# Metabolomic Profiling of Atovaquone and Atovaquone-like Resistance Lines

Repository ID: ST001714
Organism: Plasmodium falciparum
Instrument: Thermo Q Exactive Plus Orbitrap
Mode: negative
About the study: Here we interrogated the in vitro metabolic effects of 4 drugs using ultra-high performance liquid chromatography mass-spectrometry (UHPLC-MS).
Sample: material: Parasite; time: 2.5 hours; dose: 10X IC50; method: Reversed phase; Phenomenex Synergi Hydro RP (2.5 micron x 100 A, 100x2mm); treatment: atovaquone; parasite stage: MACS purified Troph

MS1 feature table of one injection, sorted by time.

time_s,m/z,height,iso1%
1162,372.214,1.9e5,-
1162,469.329,1.8e5,26
1162,604.470,1.6e5,38
1162,609.460,1.5e5,32
1162,457.401,1.3e5,28
1162,413.266,1.2e5,-
1162,385.179,1.1e5,-
1162,608.428,1.0e5,41
1162,341.161,9.5e4,-
1162,441.170,9.2e4,-
1162,636.460,8.9e4,-
1162,529.138,8.8e4,-
1163,349.250,6.4e5,21
1163,394.260,5.1e5,24
1163,334.239,5.1e5,24
1163,449.150,4.1e5,21
1163,350.195,2.7e5,17
1163,409.271,1.5e5,-
1163,551.407,1.4e5,-
1163,495.344,1.2e5,-
1163,595.506,9.0e4,-
1163,644.465,8.8e4,-
1163,373.220,2.7e5,-
1163,537.391,2.3e5,29
1163,393.968,1.1e5,-
1164,374.217,5.5e5,16
1164,569.418,1.1e5,-
1164,618.449,9.2e4,-
1164,371.255,3.8e5,17
1164,385.308,1.9e5,28
1164,568.434,1.3e5,40
1164,385.227,1.2e5,-
1164,347.234,1.0e5,-
1164,539.407,1.0e5,-
1164,497.360,8.9e4,-
1165,285.126,4.3e5,15
1165,316.250,2.9e5,19
1165,549.391,9.1e4,-
1165,335.211,1.8e5,-
1165,305.208,1.6e5,-
1165,274.203,1.6e5,-
1165,405.259,1.2e5,-
1165,336.218,1.0e5,-
1165,494.397,1.0e5,-
1166,294.208,1.4e5,-
1166,382.260,1.3e5,-
1166,293.187,1.2e5,-
1166,425.266,9.8e4,-
1167,323.271,1.9e5,21
1167,469.438,1.8e5,25
1167,435.270,1.2e5,26
1168,544.967,4.1e5,12
1168,464.302,2.8e5,31
1168,368.245,2.6e5,-
1168,384.240,1.8e5,20
1168,439.318,1.4e5,-
1168,362.282,9.7e4,-
1168,388.233,9.4e4,-
1168,330.185,9.2e4,-
1168,255.160,8.8e4,-
1170,330.229,5.6e5,19
1170,501.250,1.6e5,31
1170,386.255,1.3e5,-
1170,459.203,1.3e5,30
1170,491.347,1.0e5,-
1170,470.397,9.3e4,-
1170,252.161,2.8e5,16
1170,510.228,2.2e5,26
1170,290.176,1.7e5,-
1170,257.176,1.3e5,-
1170,318.229,1.2e5,-
1170,457.365,1.2e5,29
1170,449.174,1.0e5,-
1170,823.549,9.9e4,46
1171,740.512,4.2e5,46
1171,515.368,3.4e5,25
1171,395.244,1.9e5,21
1171,514.372,1.6e5,-
1171,609.522,1.5e5,40
1171,471.362,1.3e5,-
1172,432.331,6.5e5,23
1172,270.208,6.4e5,17
1172,387.328,4.2e5,-
1172,408.310,4.1e5,22
1172,277.145,3.7e5,18
1172,431.335,3.2e5,-
1172,439.354,1.9e5,25
1172,314.939,1.7e5,-
1172,316.936,1.6e5,-
1172,653.621,1.4e5,46
1172,422.295,1.2e5,-
1172,543.363,1.2e5,26
1172,463.337,1.2e5,-
1172,328.250,1.1e5,-
1173,349.227,1.9e5,-
1173,487.301,1.6e5,23
1174,421.271,2.2e5,22
1174,314.234,1.9e5,19
1174,313.250,1.8e5,20
1174,350.234,1.7e5,-
1174,362.255,8.9e4,-
1175,418.967,2.3e5,-
1175,838.941,9.6e4,-
1175,951.258,1.5e5,55
1175,342.248,1.4e5,-
1177,279.244,2.3e5,14
1177,401.258,2.0e5,21
1177,409.308,2.0e5,25
1177,412.271,2.0e5,20
1177,317.200,1.8e5,-
1177,365.281,1.7e5,22
1177,508.376,1.1e5,27
1178,427.354,8.9e4,-
1178,337.250,2.0e5,24
1179,256.228,2.4e5,17
1179,292.205,8.8e4,-
1179,512.407,2.4e5,32
1179,370.216,1.2e5,30
1180,459.345,2.1e5,27
1180,511.375,1.7e5,29
1180,596.465,1.5e5,33
1181,644.381,4.6e5,34
1181,487.412,4.2e5,29
1181,514.423,1.3e5,-
1181,501.391,1.1e5,-
1181,544.433,1.0e5,39
1181,424.307,1.0e5,-
1181,557.490,8.9e4,35
1181,358.260,4.4e5,18
1181,601.528,2.7e5,36
1181,586.481,2.4e5,34
1181,529.422,2.3e5,21
1181,584.465,2.3e5,38
1181,326.164,2.2e5,-
1181,529.386,1.2e5,34
1181,568.433,1.2e5,37
1181,598.444,9.8e4,-
1181,600.460,9.2e4,40
1181,572.465,8.9e4,35
1181,539.407,8.8e4,-
1181,540.402,8.6e4,-
1182,430.365,4.8e5,26
1182,513.391,4.4e5,34
1182,291.198,4.2e5,15
1182,389.303,3.6e5,22
1182,308.200,3.5e5,14
1182,421.156,3.3e5,26
1182,582.449,3.3e5,30
1182,515.407,3.2e5,28
1182,565.470,2.2e5,40
1182,499.376,2.1e5,28
1182,350.217,2.0e5,-
1182,334.208,1.9e5,-
1182,531.402,1.9e5,24
1182,397.271,1.8e5,-
1182,567.439,1.7e5,27
1182,583.434,1.6e5,34
1182,391.274,1.6e5,23
1182,497.396,1.5e5,35
1182,387.287,1.4e5,-
1182,369.313,1.3e5,-
1182,349.220,1.1e5,-
1182,526.423,1.0e5,-
1182,479.312,9.9e4,-
1182,598.481,9.8e4,-
1182,599.428,9.1e4,-
1182,370.263,9.0e4,-
1182,360.240,4.7e5,21
1182,394.308,4.2e5,24
1182,352.250,2.9e5,-
1182,396.276,2.6e5,19
1182,530.418,2.0e5,28
1182,252.197,1.8e5,-
1182,257.166,1.4e5,-
1182,612.331,1.0e5,50
1182,570.449,9.3e4,-
1183,594.964,4.2e5,12
1183,668.394,4.0e5,35
1183,555.438,3.6e5,32
1183,535.373,2.6e5,26
1183,572.501,2.2e5,31
1183,321.219,1.9e5,32
1183,320.223,1.6e5,-
1183,542.418,8.8e4,-
1184,634.481,1.4e5,37
1184,509.360,1.3e5,30
1184,638.512,1.3e5,35
1185,388.233,6.0e5,15
1185,359.256,5.0e5,17
1185,387.236,2.9e5,-
1185,279.208,2.0e5,20
1185,652.492,1.1e5,-
1185,650.512,8.6e4,-
1185,364.211,2.4e5,17
1185,355.261,2.4e5,22
1185,427.318,2.4e5,23
1185,888.938,1.7e5,22
1185,636.497,1.2e5,43
1185,359.185,9.1e4,-
1186,443.965,5.5e5,-
